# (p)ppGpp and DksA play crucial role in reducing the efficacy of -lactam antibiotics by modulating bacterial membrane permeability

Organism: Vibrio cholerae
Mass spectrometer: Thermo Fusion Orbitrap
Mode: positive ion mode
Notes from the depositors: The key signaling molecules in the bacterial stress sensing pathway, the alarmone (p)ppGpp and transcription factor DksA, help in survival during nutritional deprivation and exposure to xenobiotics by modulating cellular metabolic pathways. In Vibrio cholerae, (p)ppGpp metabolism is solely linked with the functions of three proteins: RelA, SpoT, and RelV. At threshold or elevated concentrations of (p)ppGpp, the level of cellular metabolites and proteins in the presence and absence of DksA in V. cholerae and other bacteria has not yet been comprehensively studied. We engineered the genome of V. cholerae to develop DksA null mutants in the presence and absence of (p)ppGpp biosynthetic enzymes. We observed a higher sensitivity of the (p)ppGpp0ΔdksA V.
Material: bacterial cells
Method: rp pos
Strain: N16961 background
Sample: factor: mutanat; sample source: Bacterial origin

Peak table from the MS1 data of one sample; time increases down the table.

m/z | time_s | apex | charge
759.1833 | 525 | 6.6e3 | -
327.2508 | 525 | 4.7e3 | -
275.1254 | 527 | 2.5e4 | -
252.1806 | 527 | 2.4e4 | -
253.1434 | 527 | 1.1e4 | -
141.0909 | 527 | 1.0e4 | -
142.9494 | 527 | 9.1e3 | -
207.1592 | 527 | 8.6e3 | -
100.0758 | 527 | 6.8e3 | -
142.0350 | 527 | 6.2e3 | -
299.1262 | 527 | 5.8e3 | -
265.2526 | 527 | 4.6e3 | -
235.1540 | 529 | 2.7e4 | -
205.9877 | 529 | 1.8e4 | -
151.0754 | 529 | 1.3e4 | -
205.1201 | 529 | 1.1e4 | -
98.9843 | 529 | 8.6e3 | -
256.1543 | 529 | 8.2e3 | -
221.1173 | 529 | 6.7e3 | -
227.1642 | 529 | 4.6e3 | -
179.1067 | 531 | 3.0e4 | -
315.1339 | 531 | 1.5e4 | -
291.1203 | 531 | 1.4e4 | -
140.0319 | 531 | 1.1e4 | -
359.2106 | 531 | 7.3e3 | -
136.1050 | 531 | 6.9e3 | -
279.2724 | 531 | 5.5e3 | -
332.2797 | 531 | 5.5e3 | -
217.0472 | 531 | 5.5e3 | -
137.0296 | 531 | 5.3e3 | -
181.0838 | 531 | 4.8e3 | -
107.9669 | 533 | 3.2e4 | -
183.0992 | 533 | 2.7e4 | -
214.0896 | 533 | 2.5e4 | -
197.1172 | 533 | 2.3e4 | -
155.1067 | 533 | 2.3e4 | -
294.1701 | 533 | 2.1e4 | -
177.0911 | 533 | 1.6e4 | -
181.1223 | 533 | 1.5e4 | -
206.1023 | 533 | 1.3e4 | -
256.2635 | 533 | 1.2e4 | -
263.1252 | 533 | 1.0e4 | -
130.0863 | 533 | 6.4e3 | -
158.0125 | 533 | 5.7e3 | -
229.1799 | 533 | 5.7e3 | -
175.1329 | 533 | 5.7e3 | -
158.9631 | 533 | 5.3e3 | -
138.0550 | 533 | 5.1e3 | -
136.9896 | 534 | 2.5e4 | -
293.1358 | 534 | 2.0e4 | -
177.0886 | 534 | 1.6e4 | -
113.1074 | 534 | 1.4e4 | -
277.2650 | 534 | 1.2e4 | -
140.9525 | 534 | 1.2e4 | -
103.9782 | 534 | 9.4e3 | -
173.9848 | 534 | 8.8e3 | -
114.0551 | 534 | 6.4e3 | -
82.9450 | 534 | 6.4e3 | -
154.9647 | 534 | 5.7e3 | -
165.9255 | 534 | 5.3e3 | -
750.1886 | 536 | 3.2e4 | -
225.1486 | 536 | 1.0e4 | -
285.2425 | 536 | 9.9e3 | -
166.0863 | 536 | 9.1e3 | -
229.1436 | 536 | 6.6e3 | -
81.0172 | 536 | 6.4e3 | -
122.9295 | 536 | 6.2e3 | -
104.0788 | 536 | 6.0e3 | -
287.1254 | 536 | 5.4e3 | -
308.8618 | 536 | 4.6e3 | -
214.1802 | 538 | 2.7e4 | -
455.1314 | 538 | 2.5e4 | -
207.0992 | 538 | 2.0e4 | -
87.0442 | 538 | 1.8e4 | -
217.1199 | 538 | 1.7e4 | -
185.1172 | 538 | 1.2e4 | -
311.1466 | 538 | 7.4e3 | -
133.9590 | 538 | 7.1e3 | -
128.0707 | 538 | 6.7e3 | -
255.1202 | 538 | 6.7e3 | -
311.2562 | 538 | 6.0e3 | -
255.1129 | 540 | 3.1e4 | -
419.1701 | 540 | 2.1e4 | -
285.1097 | 540 | 1.2e4 | -
277.1046 | 540 | 1.2e4 | -
94.0653 | 540 | 1.1e4 | -
249.1483 | 540 | 1.0e4 | -
269.2111 | 540 | 1.0e4 | -
141.0911 | 540 | 1.0e4 | -
162.9737 | 540 | 8.3e3 | -
249.1125 | 540 | 7.9e3 | -
253.2163 | 540 | 5.8e3 | -
117.1023 | 540 | 4.7e3 | -
327.2508 | 540 | 4.5e3 | -
441.2977 | 541 | 3.3e4 | 1
209.1149 | 541 | 2.7e4 | -
163.0795 | 541 | 2.0e4 | -
187.1329 | 541 | 1.2e4 | -
243.0992 | 541 | 1.1e4 | -
185.0806 | 541 | 9.5e3 | -
239.1281 | 541 | 9.1e3 | -
335.2542 | 541 | 7.6e3 | -
100.1122 | 541 | 6.8e3 | -
100.0758 | 541 | 6.3e3 | -
355.2820 | 541 | 5.8e3 | -
174.9756 | 541 | 4.1e3 | -
167.1067 | 543 | 3.2e4 | -
169.1223 | 543 | 2.3e4 | -
203.1067 | 543 | 2.3e4 | -
223.0960 | 543 | 1.6e4 | -
307.1156 | 543 | 1.3e4 | -
341.2664 | 543 | 8.8e3 | -
225.0887 | 543 | 7.8e3 | -
299.2582 | 543 | 6.9e3 | -
278.2690 | 545 | 2.2e4 | -
307.1515 | 545 | 8.7e3 | -
174.1278 | 545 | 7.4e3 | -
223.1330 | 545 | 6.6e3 | -
256.0791 | 545 | 6.2e3 | -
221.1174 | 545 | 6.0e3 | -
184.0581 | 547 | 3.1e4 | -
179.1043 | 547 | 1.8e4 | -
125.9863 | 547 | 1.3e4 | -
163.1118 | 547 | 1.1e4 | -
225.1962 | 547 | 8.9e3 | -
691.5104 | 547 | 6.3e3 | -
241.2049 | 547 | 5.9e3 | -
139.0503 | 547 | 5.1e3 | -
157.0836 | 549 | 3.0e4 | -
163.0390 | 549 | 2.8e4 | -
181.0496 | 549 | 2.0e4 | -
80.9480 | 549 | 1.7e4 | -
225.1485 | 549 | 1.4e4 | -
235.1303 | 549 | 7.3e3 | -
99.1170 | 549 | 5.7e3 | -
365.1056 | 549 | 5.1e3 | -
279.1202 | 550 | 1.8e4 | -
115.1118 | 550 | 1.7e4 | -
251.1282 | 550 | 1.2e4 | -
257.1149 | 550 | 1.2e4 | -
265.1410 | 550 | 9.2e3 | -
207.1370 | 550 | 8.8e3 | -
457.3502 | 550 | 8.6e3 | -
105.0398 | 550 | 7.4e3 | -
237.1488 | 550 | 7.3e3 | -
483.2719 | 550 | 6.1e3 | -
251.1644 | 550 | 6.0e3 | -
315.1340 | 552 | 3.3e4 | -
213.0887 | 552 | 3.2e4 | -
401.1597 | 552 | 2.8e4 | 1
191.1642 | 552 | 2.7e4 | -
193.1223 | 552 | 1.9e4 | -
309.1309 | 552 | 1.2e4 | -
452.2775 | 552 | 1.1e4 | -
215.1043 | 552 | 1.1e4 | -
442.1554 | 552 | 9.9e3 | -
505.2537 | 552 | 7.2e3 | -
185.0808 | 552 | 5.7e3 | -
209.1900 | 552 | 5.4e3 | -
197.1536 | 554 | 3.2e4 | -
305.1359 | 554 | 1.4e4 | -
413.2664 | 554 | 5.2e3 | -
219.1355 | 556 | 3.1e4 | -
299.1250 | 556 | 8.9e3 | -
307.1905 | 556 | 8.8e3 | -
173.0787 | 556 | 7.4e3 | -
253.0835 | 557 | 2.8e4 | -
279.0934 | 557 | 2.8e4 | -
179.1431 | 557 | 2.6e4 | -
242.1751 | 557 | 2.5e4 | -
121.1013 | 557 | 1.1e4 | -
243.1355 | 557 | 1.0e4 | -
135.0805 | 559 | 3.2e4 | -
261.1460 | 559 | 2.6e4 | -
353.2300 | 559 | 1.1e4 | -
313.1986 | 559 | 8.6e3 | -
207.1380 | 559 | 8.1e3 | -
245.1148 | 561 | 2.2e4 | -
205.1223 | 561 | 1.5e4 | -
223.1693 | 563 | 3.2e4 | -
249.1487 | 563 | 2.2e4 | -
482.3243 | 563 | 2.2e4 | -
177.1274 | 563 | 1.4e4 | -
742.4713 | 563 | 1.1e4 | -
120.0198 | 563 | 9.7e3 | -
263.1640 | 563 | 7.7e3 | -
225.1486 | 565 | 3.0e4 | -
291.1940 | 566 | 2.7e4 | -
167.1431 | 568 | 1.4e4 | -
235.1326 | 572 | 1.6e4 | -
87.0442 | 572 | 1.5e4 | -
165.1274 | 572 | 1.4e4 | -
175.1117 | 573 | 3.3e4 | -
321.1308 | 573 | 2.1e4 | -
194.1175 | 573 | 1.6e4 | -
343.1316 | 573 | 7.7e3 | -
163.0795 | 575 | 2.3e4 | -
386.3088 | 575 | 2.2e4 | -
205.1223 | 575 | 1.3e4 | -
214.1131 | 575 | 1.2e4 | -
